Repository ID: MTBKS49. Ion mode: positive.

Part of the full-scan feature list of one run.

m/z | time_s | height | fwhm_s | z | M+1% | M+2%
187.974 | 4 | 2.8e1 | 3 | - | - | -
386.833 | 4 | 5.8e1 | 2 | - | - | -
302.854 | 6 | 2.7e1 | 5 | - | - | -
159.967 | 7 | 3.9e1 | 4 | - | - | -
258.877 | 8 | 2.9e1 | 7 | - | - | -
118.953 | 8 | 2.4e1 | 4 | - | - | -
377.836 | 8 | 3.6e1 | 13 | - | - | -
342.814 | 9 | 3.3e1 | 14 | - | - | -
142.958 | 10 | 4.1e1 | 9 | - | - | -
159.967 | 10 | 3.5e1 | 3 | - | - | -
338.811 | 10 | 2.6e1 | 4 | - | - | -
385.840 | 11 | 4.5e1 | 6 | - | - | -
306.885 | 11 | 3.1e1 | 10 | - | - | -
386.833 | 11 | 4.9e1 | 10 | - | - | -
487.734 | 12 | 3.3e1 | 4 | - | - | -
298.077 | 12 | 2.4e1 | 8 | - | - | -
383.839 | 13 | 5.9e1 | 8 | - | - | -
155.967 | 13 | 3.3e1 | 11 | - | - | -
345.815 | 13 | 2.9e1 | 3 | - | - | -
147.941 | 13 | 8.9e1 | 5 | - | - | -
385.836 | 13 | 5.1e1 | 6 | - | - | -
383.831 | 14 | 6.0e1 | 4 | - | - | -
223.060 | 14 | 3.6e1 | 4 | - | - | -
339.807 | 14 | 3.2e1 | 5 | - | - | -
379.838 | 14 | 3.8e1 | 4 | - | - | -
259.852 | 14 | 2.7e1 | 4 | - | - | -
142.961 | 15 | 4.3e1 | 4 | - | - | -
341.804 | 15 | 3.2e1 | 3 | - | - | -
126.964 | 15 | 2.3e1 | 8 | - | - | -
297.075 | 15 | 6.8e1 | 6 | - | - | -
185.985 | 16 | 4.5e1 | 19 | - | - | -
125.965 | 17 | 5.8e1 | 30 | - | - | -
267.889 | 17 | 2.3e1 | 7 | - | - | -
384.836 | 18 | 6.3e1 | 12 | - | - | -
386.840 | 18 | 5.4e1 | 3 | - | - | -
144.964 | 18 | 3.1e1 | 5 | - | - | -
223.063 | 18 | 2.9e1 | 2 | - | - | -
154.965 | 18 | 1.0e2 | 38 | - | - | -
343.807 | 19 | 3.7e1 | 6 | - | - | -
142.960 | 20 | 4.6e1 | 10 | - | - | -
139.960 | 20 | 3.6e1 | 8 | - | - | -
386.835 | 21 | 5.5e1 | 7 | - | - | -
185.988 | 21 | 5.0e1 | 8 | - | - | -
342.813 | 21 | 3.5e1 | 8 | - | - | -
159.962 | 21 | 3.6e1 | 6 | - | - | -
388.837 | 21 | 2.7e1 | 3 | - | - | -
188.973 | 22 | 4.3e1 | 10 | - | - | -
345.802 | 22 | 2.7e1 | 4 | - | - | -
187.978 | 22 | 2.7e1 | 6 | - | - | -
177.053 | 23 | 3.9e1 | 27 | - | - | -
379.833 | 23 | 3.3e1 | 7 | - | - | -
341.809 | 23 | 3.1e1 | 5 | - | - | -
339.810 | 24 | 3.7e1 | 11 | - | - | -
377.832 | 24 | 3.3e1 | 5 | - | - | -
383.837 | 25 | 6.3e1 | 13 | - | - | -
381.832 | 25 | 3.9e1 | 9 | - | - | -
159.967 | 25 | 3.5e1 | 7 | - | - | -
300.861 | 25 | 3.3e1 | 8 | - | - | -
163.958 | 25 | 2.4e1 | 5 | - | - | -
386.839 | 26 | 5.4e1 | 11 | - | - | -
490.742 | 26 | 2.9e1 | 4 | - | - | -
137.963 | 26 | 6.4e1 | 26 | - | - | -
223.986 | 26 | 3.0e1 | 9 | - | - | -
156.969 | 26 | 2.5e1 | 7 | - | - | -
378.838 | 27 | 3.2e1 | 6 | - | - | -
388.837 | 27 | 2.6e1 | 4 | - | - | -
138.973 | 27 | 5.3e1 | 25 | - | - | -
223.064 | 27 | 3.6e1 | 9 | - | - | -
345.811 | 28 | 2.9e1 | 9 | - | - | -
155.966 | 28 | 2.5e1 | 6 | - | - | -
110.975 | 28 | 2.4e1 | 15 | - | - | -
100.959 | 28 | 3.4e1 | 5 | - | - | -
492.733 | 28 | 2.3e1 | 5 | - | - | -
147.941 | 29 | 9.8e1 | 21 | - | - | -
187.982 | 29 | 2.5e1 | 5 | - | - | -
487.735 | 29 | 2.4e1 | 6 | - | - | -
281.049 | 29 | 5.8e1 | 7 | - | - | -
140.951 | 30 | 6.6e1 | 9 | - | - | -
377.844 | 30 | 2.7e1 | 5 | - | - | -
491.741 | 31 | 3.1e1 | 7 | - | - | -
403.742 | 33 | 2.4e1 | 8 | - | - | -
133.929 | 33 | 2.4e1 | 14 | - | - | -
223.061 | 33 | 3.2e1 | 13 | - | - | -
177.051 | 34 | 3.4e1 | 8 | - | - | -
344.814 | 34 | 2.5e1 | 4 | - | - | -
146.954 | 35 | 2.9e1 | 17 | - | - | -
126.968 | 35 | 2.8e1 | 6 | - | - | -
300.856 | 36 | 3.6e1 | 7 | - | - | -
339.813 | 36 | 3.5e1 | 6 | - | - | -
149.025 | 36 | 3.3e1 | 8 | - | - | -
342.809 | 36 | 3.0e1 | 7 | - | - | -
298.075 | 36 | 2.5e1 | 4 | - | - | -
155.969 | 36 | 2.4e1 | 6 | - | - | -
187.978 | 37 | 2.8e1 | 3 | - | - | -
177.055 | 37 | 2.8e1 | 5 | - | - | -
178.987 | 38 | 3.0e1 | 5 | - | - | -
159.964 | 38 | 3.4e1 | 5 | - | - | -
489.748 | 38 | 2.9e1 | 5 | - | - | -
149.932 | 39 | 5.7e1 | 8 | - | - | -
144.961 | 39 | 3.8e1 | 10 | - | - | -
188.976 | 39 | 3.6e1 | 5 | - | - | -
341.812 | 39 | 3.3e1 | 5 | - | - | -
378.837 | 39 | 3.3e1 | 6 | - | - | -
178.992 | 39 | 2.9e1 | 3 | - | - | -
116.952 | 39 | 5.2e1 | 8 | - | - | -
103.962 | 39 | 4.0e1 | 31 | - | - | -
385.838 | 40 | 4.3e1 | 5 | - | - | -
146.958 | 40 | 4.0e1 | 4 | - | - | -
142.958 | 40 | 4.0e1 | 18 | - | - | -
281.046 | 40 | 5.1e1 | 8 | - | - | -
112.959 | 40 | 2.6e1 | 3 | - | - | -
230.889 | 41 | 9.0e1 | 4 | - | - | -
188.914 | 42 | 3.6e1 | 3 | - | - | -
286.919 | 42 | 5.1e1 | 4 | - | - | -
247.891 | 42 | 3.8e1 | 4 | - | - | -
741.752 | 42 | 3.4e1 | 3 | - | - | -
172.940 | 42 | 3.2e1 | 4 | - | - | -
642.838 | 43 | 1.0e2 | 3 | - | - | -
528.852 | 43 | 1.0e2 | 4 | - | - | -
202.971 | 43 | 9.7e1 | 4 | - | - | -
313.918 | 43 | 9.4e1 | 4 | - | - | -
658.808 | 43 | 9.1e1 | 4 | - | - | -
576.816 | 43 | 8.0e1 | 4 | - | - | -
462.845 | 43 | 7.8e1 | 4 | - | - | -
746.772 | 43 | 5.5e1 | 3 | - | - | -
764.751 | 43 | 5.0e1 | 3 | - | - | -
806.744 | 43 | 4.9e1 | 3 | - | - | -
812.745 | 43 | 4.8e1 | 3 | - | - | -
840.735 | 43 | 3.9e1 | 3 | - | - | -
916.721 | 43 | 3.4e1 | 3 | - | - | -
636.799 | 43 | 3.3e1 | 3 | - | - | -
845.735 | 43 | 3.2e1 | 2 | - | - | -
825.733 | 43 | 3.1e1 | 3 | - | - | -
688.800 | 43 | 1.0e2 | 3 | - | - | -
718.765 | 43 | 9.4e1 | 3 | 1 | 68 | 58
401.893 | 43 | 9.0e1 | 3 | - | - | -
674.797 | 43 | 8.7e1 | 4 | - | - | -
417.867 | 43 | 8.0e1 | 4 | - | - | -
382.922 | 43 | 8.0e1 | 3 | - | - | -
687.799 | 43 | 7.8e1 | 3 | - | - | -
413.862 | 43 | 7.6e1 | 2 | - | - | -
428.888 | 43 | 7.2e1 | 3 | - | - | -
402.889 | 43 | 6.6e1 | 4 | - | - | -
529.851 | 43 | 6.6e1 | 3 | - | - | -
616.823 | 43 | 6.2e1 | 2 | - | - | -
640.871 | 43 | 6.1e1 | 3 | - | - | -
512.870 | 43 | 5.9e1 | 4 | - | - | -
802.756 | 43 | 5.7e1 | 3 | - | - | -
268.941 | 43 | 5.5e1 | 4 | - | - | -
542.866 | 43 | 5.4e1 | 3 | - | - | -
145.014 | 43 | 4.8e1 | 3 | - | - | -
819.745 | 43 | 4.7e1 | 2 | - | - | -
258.992 | 43 | 4.5e1 | 3 | - | - | -
153.034 | 43 | 4.5e1 | 4 | - | - | -
130.019 | 43 | 4.5e1 | 3 | - | - | -
680.787 | 43 | 4.5e1 | 4 | - | - | -
697.774 | 43 | 4.2e1 | 2 | - | - | -
787.756 | 43 | 4.0e1 | 3 | - | - | -
753.760 | 43 | 3.8e1 | 3 | - | - | -
300.893 | 43 | 3.8e1 | 3 | - | - | -
348.864 | 43 | 3.7e1 | 4 | - | - | -
811.739 | 43 | 3.6e1 | 3 | - | - | -
110.678 | 43 | 3.5e1 | 2 | - | - | -
778.743 | 43 | 3.4e1 | 4 | - | - | -
601.806 | 43 | 3.4e1 | 3 | - | - | -
156.014 | 43 | 3.3e1 | 4 | - | - | -
871.709 | 43 | 3.1e1 | 3 | - | - | -
749.767 | 43 | 3.0e1 | 3 | - | - | -
544.832 | 44 | 1.0e2 | 4 | 1 | 45 | 84
430.855 | 44 | 9.1e1 | 3 | - | - | -
530.851 | 44 | 9.1e1 | 3 | - | - | -
384.921 | 44 | 8.9e1 | 3 | - | - | -
560.822 | 44 | 8.8e1 | 4 | - | - | -
418.873 | 44 | 8.3e1 | 4 | - | - | -
218.909 | 44 | 8.3e1 | 2 | - | - | -
575.822 | 44 | 7.8e1 | 3 | - | - | -
429.837 | 44 | 7.2e1 | 4 | - | - | -
215.920 | 44 | 7.0e1 | 4 | - | - | -
660.810 | 44 | 6.6e1 | 4 | - | - | -
673.804 | 44 | 6.5e1 | 3 | - | - | -
427.892 | 44 | 6.4e1 | 4 | - | - | -
126.990 | 44 | 5.7e1 | 3 | - | - | -
478.826 | 44 | 5.6e1 | 3 | - | - | -
770.755 | 44 | 4.6e1 | 3 | - | - | -
776.764 | 44 | 4.5e1 | 3 | - | - | -
817.746 | 44 | 4.5e1 | 3 | - | - | -
383.922 | 44 | 4.3e1 | 3 | - | - | -
841.719 | 44 | 3.4e1 | 3 | - | - | -
143.997 | 44 | 3.4e1 | 4 | - | - | -
592.802 | 44 | 6.1e1 | 4 | - | - | -
692.763 | 44 | 6.1e1 | 4 | - | - | -
578.790 | 44 | 5.8e1 | 4 | - | - | -
788.769 | 44 | 5.2e1 | 3 | - | - | -
768.750 | 44 | 4.9e1 | 3 | - | - | -
691.778 | 44 | 4.1e1 | 3 | - | - | -
574.744 | 46 | 1.0e2 | 2 | - | - | -
590.715 | 46 | 8.6e1 | 3 | - | - | -
1270.362 | 47 | 8.6e1 | 3 | - | - | -
1230.399 | 47 | 8.5e1 | 2 | - | - | -
990.498 | 47 | 8.2e1 | 3 | - | - | -
1116.454 | 48 | 1.0e2 | 2 | - | - | -
1388.309 | 48 | 1.0e2 | 3 | - | - | -
1244.391 | 48 | 1.0e2 | 3 | - | - | -
1200.411 | 48 | 9.8e1 | 3 | - | - | -
1170.415 | 48 | 9.7e1 | 3 | - | - | -
1078.479 | 48 | 9.3e1 | 3 | - | - | -
674.680 | 48 | 9.1e1 | 3 | - | - | -
1256.392 | 48 | 9.0e1 | 4 | - | - | -
1420.299 | 48 | 8.4e1 | 3 | - | - | -
1131.434 | 48 | 8.3e1 | 2 | - | - | -
1215.400 | 48 | 7.9e1 | 3 | - | - | -
1232.399 | 48 | 9.0e1 | 4 | - | - | -
1226.385 | 48 | 8.9e1 | 4 | - | - | -
1330.364 | 48 | 8.5e1 | 3 | - | - | -
1089.457 | 48 | 7.9e1 | 3 | - | - | -
1424.314 | 48 | 7.6e1 | 4 | - | - | -
1327.335 | 48 | 6.6e1 | 5 | - | - | -
1155.443 | 49 | 8.4e1 | 3 | - | - | -
1095.471 | 49 | 7.8e1 | 2 | - | - | -
1335.362 | 49 | 7.7e1 | 6 | - | - | -
1238.395 | 49 | 7.0e1 | 3 | - | - | -
1153.440 | 49 | 9.0e1 | 5 | - | - | -
1083.472 | 49 | 8.3e1 | 3 | - | - | -
1355.336 | 50 | 1.0e2 | 3 | - | - | -
1236.401 | 50 | 9.6e1 | 4 | - | - | -
1337.350 | 50 | 8.9e1 | 4 | - | - | -
881.548 | 50 | 8.4e1 | 5 | - | - | -
120.066 | 51 | 5.8e1 | 5 | - | - | -
102.054 | 51 | 9.5e1 | 6 | - | - | -
930.622 | 51 | 6.9e1 | 4 | - | - | -
1069.518 | 51 | 6.6e1 | 4 | - | - | -
362.873 | 51 | 6.2e1 | 3 | - | - | -
219.023 | 52 | 7.4e1 | 6 | - | - | -
782.602 | 52 | 5.0e1 | 3 | - | - | -
315.789 | 52 | 4.6e1 | 4 | - | - | -
642.971 | 52 | 3.7e1 | 5 | - | - | -
223.061 | 52 | 3.1e1 | 4 | - | - | -
781.861 | 52 | 3.0e1 | 3 | - | - | -
972.576 | 52 | 2.8e1 | 4 | - | - | -
222.024 | 52 | 6.9e1 | 4 | - | - | -
174.891 | 53 | 6.0e1 | 5 | - | - | -
373.023 | 53 | 3.2e1 | 4 | - | - | -
281.050 | 54 | 4.7e1 | 5 | - | - | -
582.972 | 54 | 1.0e2 | 2 | - | - | -
683.924 | 54 | 8.5e1 | 5 | - | - | -
818.810 | 54 | 5.1e1 | 3 | - | - | -
605.009 | 54 | 3.5e1 | 5 | - | - | -
705.179 | 54 | 3.5e1 | 7 | - | - | -
816.819 | 55 | 8.7e1 | 2 | - | - | -
717.863 | 55 | 8.0e1 | 2 | - | - | -
701.861 | 55 | 6.2e1 | 3 | - | - | -
598.931 | 55 | 4.3e1 | 4 | - | - | -
689.138 | 55 | 3.7e1 | 4 | - | - | -
335.069 | 55 | 2.8e1 | 4 | - | - | -
974.947 | 55 | 8.2e1 | 3 | - | - | -
651.884 | 55 | 7.0e1 | 3 | - | - | -
695.877 | 55 | 2.7e1 | 3 | - | - | -
527.980 | 56 | 1.0e2 | 4 | - | - | -
856.079 | 56 | 7.4e1 | 5 | - | - | -
991.980 | 56 | 5.9e1 | 4 | - | - | -
134.046 | 56 | 4.8e1 | 7 | - | - | -
120.064 | 56 | 4.4e1 | 8 | - | - | -
1019.136 | 56 | 4.1e1 | 4 | - | - | -
149.021 | 56 | 2.9e1 | 19 | - | - | -
527.972 | 56 | 8.7e1 | 5 | - | - | -
490.025 | 56 | 4.3e1 | 5 | - | - | -
177.046 | 57 | 6.3e1 | 5 | - | - | -
265.008 | 57 | 4.5e1 | 6 | - | - | -
141.017 | 57 | 3.8e1 | 4 | - | - | -
233.052 | 57 | 3.3e1 | 4 | - | - | -
210.060 | 57 | 3.1e1 | 4 | - | - | -
279.033 | 57 | 3.0e1 | 4 | - | - | -
179.047 | 57 | 5.6e1 | 5 | - | - | -
460.199 | 57 | 4.7e1 | 5 | - | - | -
769.069 | 57 | 3.3e1 | 4 | - | - | -
1104.899 | 57 | 2.8e1 | 3 | - | - | -
555.124 | 58 | 8.8e1 | 4 | - | - | -
857.062 | 58 | 4.0e1 | 5 | - | - | -
747.124 | 58 | 3.6e1 | 4 | - | - | -
629.892 | 58 | 3.3e1 | 7 | - | - | -
201.972 | 58 | 2.8e1 | 4 | - | - | -
974.963 | 58 | 9.7e1 | 5 | - | - | -
990.969 | 58 | 8.4e1 | 7 | - | - | -
951.987 | 58 | 6.2e1 | 6 | - | - | -
527.138 | 58 | 5.9e1 | 4 | - | - | -
490.017 | 58 | 5.5e1 | 5 | - | - | -
118.031 | 58 | 5.3e1 | 5 | - | - | -
400.044 | 58 | 4.8e1 | 5 | - | - | -
785.084 | 58 | 4.6e1 | 5 | - | - | -
623.057 | 58 | 4.5e1 | 5 | - | - | -
541.116 | 58 | 4.5e1 | 2 | - | - | -
857.046 | 58 | 3.9e1 | 4 | - | - | -
348.062 | 58 | 3.8e1 | 4 | - | - | -
665.934 | 58 | 3.6e1 | 5 | - | - | -
842.072 | 58 | 3.4e1 | 5 | - | - | -
664.961 | 58 | 3.0e1 | 5 | - | - | -
671.008 | 58 | 2.9e1 | 2 | - | - | -
233.999 | 59 | 1.1e2 | 5 | - | - | -
182.027 | 59 | 1.0e2 | 6 | - | - | -
835.079 | 59 | 1.0e2 | 3 | - | - | -
935.010 | 59 | 9.6e1 | 4 | 1 | 51 | 107
584.116 | 59 | 9.2e1 | 4 | - | - | -
795.137 | 59 | 8.4e1 | 3 | - | - | -
410.062 | 59 | 7.5e1 | 6 | - | - | -
998.142 | 59 | 7.1e1 | 3 | - | - | -
325.079 | 59 | 7.0e1 | 4 | - | - | -
557.106 | 59 | 6.9e1 | 5 | - | - | -
917.015 | 59 | 6.7e1 | 3 | - | - | -
132.047 | 59 | 6.6e1 | 4 | - | - | -
380.076 | 59 | 6.5e1 | 4 | - | - | -
899.039 | 59 | 6.0e1 | 4 | - | - | -
820.091 | 59 | 5.9e1 | 3 | - | - | -
332.129 | 59 | 5.2e1 | 6 | - | - | -
851.069 | 59 | 4.8e1 | 3 | - | - | -
275.994 | 59 | 4.4e1 | 3 | - | - | -
127.036 | 59 | 4.4e1 | 8 | - | - | -
921.016 | 59 | 3.3e1 | 4 | - | - | -
596.923 | 59 | 3.1e1 | 3 | - | - | -
942.978 | 59 | 3.1e1 | 5 | - | - | -
145.050 | 59 | 2.5e1 | 9 | - | - | -
460.024 | 59 | 9.2e1 | 7 | - | - | -
973.987 | 59 | 8.3e1 | 6 | - | - | -
958.962 | 59 | 7.9e1 | 5 | - | - | -
244.090 | 59 | 7.4e1 | 7 | - | - | -
249.032 | 59 | 7.2e1 | 5 | - | - | -
128.050 | 59 | 5.9e1 | 4 | - | - | -
256.075 | 59 | 5.7e1 | 4 | - | - | -
124.038 | 59 | 4.8e1 | 4 | - | - | -
313.953 | 59 | 4.5e1 | 6 | - | - | -
803.116 | 59 | 3.5e1 | 4 | - | - | -
700.025 | 59 | 3.4e1 | 6 | - | - | -
674.035 | 59 | 3.1e1 | 4 | - | - | -
897.070 | 59 | 2.8e1 | 2 | - | - | -
1055.911 | 59 | 2.7e1 | 3 | - | - | -
664.104 | 60 | 7.6e1 | 7 | - | - | -
594.913 | 60 | 4.6e1 | 2 | - | - | -
802.123 | 60 | 4.4e1 | 4 | - | - | -
377.044 | 60 | 4.2e1 | 6 | - | - | -
337.085 | 60 | 3.9e1 | 5 | - | - | -
940.941 | 60 | 3.9e1 | 5 | - | - | -
340.080 | 60 | 3.4e1 | 5 | - | - | -
996.130 | 60 | 3.1e1 | 3 | - | - | -
481.959 | 60 | 2.9e1 | 4 | - | - | -
178.036 | 60 | 3.3e1 | 3 | - | - | -
690.008 | 60 | 3.1e1 | 4 | - | - | -
624.984 | 60 | 2.8e1 | 4 | - | - | -
184.019 | 61 | 7.4e1 | 7 | - | - | -
496.993 | 61 | 6.4e1 | 9 | - | - | -
688.002 | 61 | 5.1e1 | 3 | - | - | -
665.946 | 61 | 4.2e1 | 4 | - | - | -
682.985 | 61 | 4.2e1 | 3 | - | - | -
591.070 | 61 | 3.9e1 | 8 | - | - | -
304.149 | 61 | 3.6e1 | 3 | - | - | -
521.922 | 61 | 2.3e1 | 3 | - | - | -
685.994 | 61 | 4.9e1 | 5 | - | - | -
414.011 | 61 | 3.8e1 | 9 | - | - | -
464.031 | 62 | 4.2e1 | 7 | - | - | -
129.020 | 62 | 2.9e1 | 5 | - | - | -
149.930 | 63 | 3.0e1 | 9 | - | - | -
533.061 | 63 | 6.7e1 | 14 | - | - | -
289.974 | 63 | 5.2e1 | 7 | - | - | -
160.950 | 63 | 4.6e1 | 9 | - | - | -
627.989 | 63 | 2.4e1 | 8 | - | - | -
411.004 | 64 | 3.2e1 | 7 | - | - | -
335.973 | 64 | 2.9e1 | 5 | - | - | -
379.960 | 64 | 2.5e1 | 7 | - | - | -
201.970 | 64 | 6.9e1 | 9 | - | - | -
384.975 | 64 | 3.2e1 | 4 | - | - | -
445.045 | 64 | 3.1e1 | 4 | - | - | -
178.035 | 64 | 2.7e1 | 5 | - | - | -
196.046 | 65 | 6.1e1 | 6 | - | - | -
160.946 | 65 | 3.4e1 | 7 | - | - | -
454.990 | 65 | 2.5e1 | 8 | - | - | -
304.142 | 65 | 2.8e1 | 4 | - | - | -
386.842 | 65 | 2.6e1 | 4 | - | - | -
271.966 | 66 | 4.9e1 | 8 | - | - | -
385.839 | 66 | 3.1e1 | 7 | - | - | -
203.968 | 66 | 4.2e1 | 6 | - | - | -
149.935 | 66 | 3.6e1 | 7 | - | - | -
100.507 | 66 | 2.7e1 | 9 | - | - | -
126.967 | 66 | 2.7e1 | 5 | - | - | -
380.835 | 67 | 4.9e1 | 6 | - | - | -
190.947 | 67 | 2.8e1 | 3 | - | - | -
113.962 | 67 | 5.3e1 | 5 | - | - | -
223.057 | 67 | 3.3e1 | 4 | - | - | -
336.965 | 67 | 2.9e1 | 5 | - | - | -
195.926 | 67 | 2.5e1 | 3 | - | - | -
172.975 | 68 | 5.1e1 | 9 | - | - | -
401.012 | 68 | 3.0e1 | 4 | - | - | -
310.969 | 68 | 2.8e1 | 10 | - | - | -
490.856 | 69 | 2.4e1 | 5 | - | - | -
449.844 | 69 | 3.3e1 | 5 | - | - | -
250.965 | 69 | 3.3e1 | 9 | - | - | -
335.974 | 69 | 2.9e1 | 4 | - | - | -
396.982 | 70 | 8.3e1 | 7 | - | - | -
297.080 | 70 | 7.7e1 | 13 | - | - | -
169.972 | 70 | 5.7e1 | 4 | - | - | -
317.966 | 70 | 3.9e1 | 5 | - | - | -
382.832 | 70 | 3.2e1 | 4 | - | - | -
277.969 | 70 | 9.3e1 | 6 | 1 | 32 | -
